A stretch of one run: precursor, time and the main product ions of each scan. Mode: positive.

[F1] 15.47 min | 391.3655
strong (>30%): 149.024
medium (5-30%): 195.123 149.036 167.029 133.084 195.146 389.300 191.073 199.209 107.070 107.100 89.070 151.075 179.095 227.193 237.051 241.253 330.297

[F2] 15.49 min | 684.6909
strong (>30%): 359.025 282.281 310.312 429.097 666.638 239.095 328.319 225.042 167.059 430.093 667.652
medium (5-30%): 300.291 355.072 264.268 283.287 301.299 349.267 285.014

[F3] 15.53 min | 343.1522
strong (>30%): 341.275 327.200 206.998 85.099 331.065 107.085 203.080 327.094 240.236 111.046 217.874 121.103 228.899 89.064 200.918 254.862 319.084 341.061

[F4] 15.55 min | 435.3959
strong (>30%): 193.014 305.138
medium (5-30%): 211.024 323.148 194.015 306.143 193.038 323.180 193.055 234.041 346.164
weak (<5%): 98.985 165.020 324.155 212.028 149.021 305.168 165.023

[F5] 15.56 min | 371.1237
strong (>30%): 355.067 368.426 369.287 303.023 285.010 369.305 268.979 227.130 369.423 285.031 266.998
medium (5-30%): 299.059 356.076 286.003 169.034 357.071 369.446 286.019

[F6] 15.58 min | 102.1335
strong (>30%): 102.131 100.075
medium (5-30%): 82.232 95.842

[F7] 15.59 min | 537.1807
strong (>30%): 371.101 299.059 327.201 355.066 285.009 223.066 299.076 225.047 301.063
medium (5-30%): 298.348 356.075 371.037 224.074 224.062 300.066 286.002 480.292 523.413

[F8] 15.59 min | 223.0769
strong (>30%): 165.057 153.954 91.058 95.046 103.055 177.970 146.096 119.088 121.062 119.046 163.046 117.055 141.092 107.054 162.095 164.951
medium (5-30%): 205.123 104.052

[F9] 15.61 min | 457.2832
strong (>30%): 423.127 345.139 315.179 455.307 345.134 457.282 233.007 424.118 381.077 415.095 423.213 382.112 107.059 328.122 195.121 91.050 245.115
medium (5-30%): 423.338

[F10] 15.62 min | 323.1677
strong (>30%): 165.019 151.098 305.176 305.134 201.057 177.091 257.152 121.050 180.082 229.893 121.089 288.165
medium (5-30%): 305.282 177.136 321.236 105.070 193.127 202.050

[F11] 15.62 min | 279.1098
strong (>30%): 149.023 219.057
medium (5-30%): 121.029 183.039 173.050 171.041 201.046 202.049 121.040 150.027 167.035 181.055 140.092
weak (<5%): 96.053 128.072 201.070 95.018 134.099

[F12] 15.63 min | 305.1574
strong (>30%): 193.013 113.059 211.023 149.029
medium (5-30%): 212.243 113.070 94.060 257.221 137.022 229.221 260.914 121.062 284.900 285.089 177.970 190.044 220.878 281.911
